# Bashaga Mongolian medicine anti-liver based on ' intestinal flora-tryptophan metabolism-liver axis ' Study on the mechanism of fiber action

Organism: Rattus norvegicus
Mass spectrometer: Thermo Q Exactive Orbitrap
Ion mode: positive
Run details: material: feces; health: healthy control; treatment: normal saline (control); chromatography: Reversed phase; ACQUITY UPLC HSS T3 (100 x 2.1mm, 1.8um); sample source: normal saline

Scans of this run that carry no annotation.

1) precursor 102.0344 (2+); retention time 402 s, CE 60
M/Z	56.0504	56.9657	58.0661	58.5055	60.0453	61.0405	61.0486	67.5107	72.0816	74.0609	74.0973	76.5159	79.0187	84.0815	85.0292	88.0240
I(rel)	0.03	0.78	1.00	0.03	0.48	0.57	0.13	0.22	0.03	0.06	0.19	0.15	0.17	0.03	0.03	0.20

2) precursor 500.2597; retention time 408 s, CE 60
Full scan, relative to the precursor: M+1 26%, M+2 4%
M/Z	107.9674	415.2808	437.2629	457.2336
I(rel)	1.00	0.16	0.09	0.05

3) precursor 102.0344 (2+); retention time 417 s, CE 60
M/Z	56.0504	56.9657	58.0661	60.0453	61.0405	61.0486	67.5109	72.0816	74.0609	74.0972	76.5160	79.0187	88.0239	92.3019
I(rel)	0.03	0.69	1.00	0.45	0.58	0.13	0.12	0.05	0.07	0.18	0.15	0.15	0.16	0.04

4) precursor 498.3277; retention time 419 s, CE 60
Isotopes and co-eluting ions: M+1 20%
M/Z	57.0344	59.0501	87.0447	276.2248
I(rel)	0.06	0.64	1.00	0.03

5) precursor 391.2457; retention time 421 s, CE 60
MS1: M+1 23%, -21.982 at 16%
M/Z	124.9964	149.0239	363.4452	391.2444
I(rel)	0.14	0.56	0.16	1.00

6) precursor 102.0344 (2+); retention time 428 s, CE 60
M/Z	56.0504	56.9657	58.0661	60.0453	61.0405	61.0487	67.5107	72.0817	74.0608	74.0972	76.5160	79.0187	88.0237	92.3046
I(rel)	0.06	0.51	1.00	0.42	0.47	0.13	0.13	0.02	0.07	0.18	0.12	0.11	0.10	0.05

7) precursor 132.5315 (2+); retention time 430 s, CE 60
M/Z	59.9311	88.0050	88.5067	89.0027	89.5032	97.0102	97.5122	98.0079	98.5085	99.0064	100.5105	107.0129	109.5157	112.0181	115.9645	117.9599	118.9679	135.9703
I(rel)	0.08	0.14	0.06	1.00	0.06	0.14	0.09	0.91	0.07	0.06	0.35	0.07	0.12	0.05	0.11	0.68	0.22	0.23

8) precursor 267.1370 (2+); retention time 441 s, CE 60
M/Z	51.9409	56.9658	58.9030	59.7961	70.4126	71.3802	73.8856	92.3027	92.3078	93.1609	343.5733	373.4224
I(rel)	0.45	0.54	0.43	0.40	0.40	0.40	0.43	1.00	0.51	0.46	0.48	0.51

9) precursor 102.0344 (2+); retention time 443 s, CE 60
M/Z	56.0504	56.9657	58.0661	59.0738	60.0453	61.0405	61.0486	67.5107	72.0816	74.0608	74.0972	76.5158	79.0187	84.0816	88.0238
I(rel)	0.04	0.46	1.00	0.02	0.43	0.49	0.12	0.11	0.05	0.08	0.17	0.09	0.09	0.02	0.09

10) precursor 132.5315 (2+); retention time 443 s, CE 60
M/Z	59.9311	88.0049	88.5068	89.0026	89.5038	90.0013	97.0101	97.5125	98.0078	98.5086	99.0064	100.5105	107.0130	109.5157	115.9645	117.9599	118.9679	135.9703
I(rel)	0.08	0.16	0.06	1.00	0.06	0.07	0.14	0.06	0.85	0.08	0.06	0.38	0.09	0.10	0.12	0.65	0.24	0.21

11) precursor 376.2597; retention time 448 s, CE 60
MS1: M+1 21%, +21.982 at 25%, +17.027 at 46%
M/Z	57.0708	58.0871	125.0714	209.1284	275.1756	293.1853	302.1860	338.9239	358.2506	376.2590
I(rel)	0.93	0.03	0.06	0.06	0.05	0.04	0.13	0.03	0.05	1.00

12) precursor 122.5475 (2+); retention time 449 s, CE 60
M/Z	56.9657	58.5054	67.5107	70.0133	76.5159	79.0186	79.0550	79.5205	88.0238	88.5257	90.5266	95.0497	97.0290	99.5317	105.0340	105.0704	107.0735
I(rel)	1.00	0.06	0.27	0.07	0.20	0.62	0.05	0.03	0.61	0.03	0.10	0.06	0.05	0.09	0.02	0.06	0.08

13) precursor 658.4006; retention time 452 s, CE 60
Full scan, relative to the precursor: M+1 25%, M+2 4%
M/Z	59.0501	87.0448	137.0623	203.7815	302.1493	303.7795	344.6656
I(rel)	0.74	1.00	0.08	0.08	0.09	0.09	0.08

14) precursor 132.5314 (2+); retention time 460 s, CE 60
M/Z	59.9312	88.0049	88.5068	89.0026	89.5038	90.0013	97.0102	97.5123	98.0078	98.5084	99.0063	100.5105	107.0130	109.5158	115.9645	117.9599	118.9679	135.9703
I(rel)	0.07	0.13	0.06	1.00	0.06	0.07	0.12	0.07	0.94	0.07	0.08	0.36	0.09	0.12	0.14	0.74	0.23	0.24

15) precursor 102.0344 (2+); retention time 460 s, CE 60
M/Z	56.0505	56.9657	58.0661	60.0453	61.0405	61.0487	67.5107	72.0816	74.0609	74.0972	76.5159	79.0187	84.0814	88.0239	92.3070
I(rel)	0.04	0.35	1.00	0.40	0.42	0.10	0.11	0.05	0.05	0.20	0.06	0.10	0.04	0.08	0.04

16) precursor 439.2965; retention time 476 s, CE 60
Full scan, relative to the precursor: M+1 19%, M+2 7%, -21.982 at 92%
M/Z	55.0553	59.0500	67.0552	81.0707	95.0862	105.0706	119.0861	125.0959	129.0697	131.0861	439.2962
I(rel)	0.04	0.03	0.08	0.07	0.05	0.06	0.04	0.04	0.04	0.05	1.00

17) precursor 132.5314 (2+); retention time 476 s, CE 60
M/Z	59.9311	88.0049	89.0026	89.5035	90.0013	97.0102	97.5122	98.0078	98.5092	99.0065	100.5105	107.0131	109.5157	112.0182	115.9645	117.9599	118.9679	135.9702
I(rel)	0.08	0.16	1.00	0.07	0.06	0.15	0.09	0.96	0.07	0.07	0.40	0.11	0.12	0.07	0.16	0.78	0.24	0.27

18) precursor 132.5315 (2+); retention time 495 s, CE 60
M/Z	59.9312	88.0049	89.0026	89.5036	90.0013	97.0101	97.5124	98.0079	98.5087	100.5105	107.0130	109.5157	112.0184	115.9645	117.9599	118.9678	135.9703	140.9757
I(rel)	0.09	0.14	1.00	0.07	0.08	0.14	0.08	0.97	0.08	0.37	0.08	0.09	0.05	0.14	0.77	0.27	0.25	0.05

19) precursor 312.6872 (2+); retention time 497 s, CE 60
M/Z	53.5109	55.0550	57.0708	58.5187	60.0816	67.0550	71.0862	78.6273	81.0709	91.0549	92.3054	98.8228	105.0701	123.3933	187.1510	436.5470	527.7706	558.5965
I(rel)	0.21	0.33	0.81	0.19	0.30	0.23	0.27	0.18	0.27	0.22	1.00	0.21	0.24	0.22	0.21	0.23	0.23	0.27

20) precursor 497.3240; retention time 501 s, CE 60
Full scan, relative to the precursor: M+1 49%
M/Z	98.9842	190.0394	281.2597	331.8800	497.3235
I(rel)	0.11	0.09	0.12	0.11	1.00

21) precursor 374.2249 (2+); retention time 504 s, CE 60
M/Z	59.0501	87.0447	91.0550	92.3043	106.0658	118.0653	119.0856	131.0730	132.0814	146.0965	158.0961	180.1276	189.1331	241.1572	242.0099	279.1880	319.2172	572.4438
I(rel)	0.73	0.27	0.10	0.24	0.07	0.11	0.07	0.09	0.11	1.00	0.06	0.27	0.13	0.08	0.06	0.07	0.12	0.08

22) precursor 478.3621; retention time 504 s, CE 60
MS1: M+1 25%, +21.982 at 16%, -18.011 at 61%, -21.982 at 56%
M/Z	55.0553	58.0662	67.0551	306.2791	478.3614
I(rel)	0.04	0.08	0.05	0.25	1.00

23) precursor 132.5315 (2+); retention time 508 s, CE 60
M/Z	59.9311	88.0049	89.0026	89.5038	90.0013	97.0102	97.5123	98.0079	98.5086	99.0065	100.5105	107.0130	109.5157	115.9645	117.9599	118.9679	135.9703	140.9757
I(rel)	0.06	0.13	0.87	0.06	0.06	0.14	0.09	1.00	0.07	0.06	0.29	0.12	0.14	0.13	0.69	0.21	0.23	0.06

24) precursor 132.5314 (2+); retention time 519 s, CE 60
M/Z	59.9311	88.0050	88.5067	89.0026	89.5036	90.0013	97.0101	97.5125	98.0079	98.5085	99.0064	100.5106	107.0131	109.5158	115.9645	117.9599	118.9679	135.9703
I(rel)	0.07	0.12	0.06	0.81	0.05	0.06	0.14	0.07	1.00	0.07	0.07	0.35	0.12	0.15	0.14	0.67	0.19	0.21

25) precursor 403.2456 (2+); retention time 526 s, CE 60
M/Z	59.0500	87.0447	91.0550	92.3036	105.0703	106.0657	118.0655	130.0655	132.0809	146.0967	160.1124	180.1272	180.6284	189.1327	204.1384	241.1579	279.1859	319.2172
I(rel)	0.70	0.34	0.26	0.17	0.08	0.09	0.31	0.11	0.09	1.00	0.25	0.20	0.09	0.43	0.12	0.08	0.14	0.24

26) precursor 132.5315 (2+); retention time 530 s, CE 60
M/Z	59.9312	88.0049	89.0027	89.5036	90.0014	97.0102	97.5122	98.0079	98.5088	99.0064	100.5106	107.0130	109.5158	112.0183	115.9645	117.9600	118.9679	135.9704
I(rel)	0.08	0.15	1.00	0.07	0.08	0.16	0.07	0.93	0.07	0.07	0.40	0.07	0.12	0.06	0.14	0.74	0.24	0.24

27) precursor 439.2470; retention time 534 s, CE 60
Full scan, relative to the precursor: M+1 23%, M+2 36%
M/Z	57.9356	102.9694	114.9693	116.9849	128.9848	131.0004	134.9951	140.9847	143.0004	145.0160	146.9953	149.0106	155.0005	157.0159	174.9903	185.0108	189.0058	271.0842
I(rel)	0.13	0.17	0.19	0.64	0.28	1.00	0.11	0.69	0.47	0.12	0.14	0.15	0.15	0.19	0.45	0.25	0.47	0.20

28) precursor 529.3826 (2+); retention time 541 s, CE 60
M/Z	85.1019	87.0448	89.0604	92.3030	102.0678	117.0914	133.0861	137.2852	161.9024	177.1121	212.6765	355.0167	396.2096	402.0269	520.8394	596.1925	634.8564	691.3514
I(rel)	0.08	0.36	1.00	0.16	0.04	0.04	0.50	0.04	0.03	0.16	0.04	0.04	0.04	0.04	0.04	0.04	0.04	0.04

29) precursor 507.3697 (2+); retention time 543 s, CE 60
M/Z	71.0863	73.0292	73.0655	80.0552	85.1019	87.0448	89.0604	92.3051	102.0679	117.0915	124.0811	129.0248	133.0862	155.1009	177.1121	283.1767	475.1675	520.8436
I(rel)	0.22	0.32	0.03	0.03	0.12	0.20	1.00	0.10	0.05	0.02	0.03	0.02	0.44	0.03	0.12	0.03	0.03	0.03

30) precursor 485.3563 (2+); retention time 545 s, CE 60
M/Z	71.0864	73.0292	73.0656	77.4408	85.1018	87.0447	89.0604	90.0635	92.3028	102.0681	133.0860	134.0892	177.1129	221.1385	482.0854	772.1663	928.2020
I(rel)	0.17	0.30	0.04	0.02	0.09	0.16	1.00	0.02	0.05	0.08	0.35	0.02	0.15	0.03	0.02	0.02	0.02
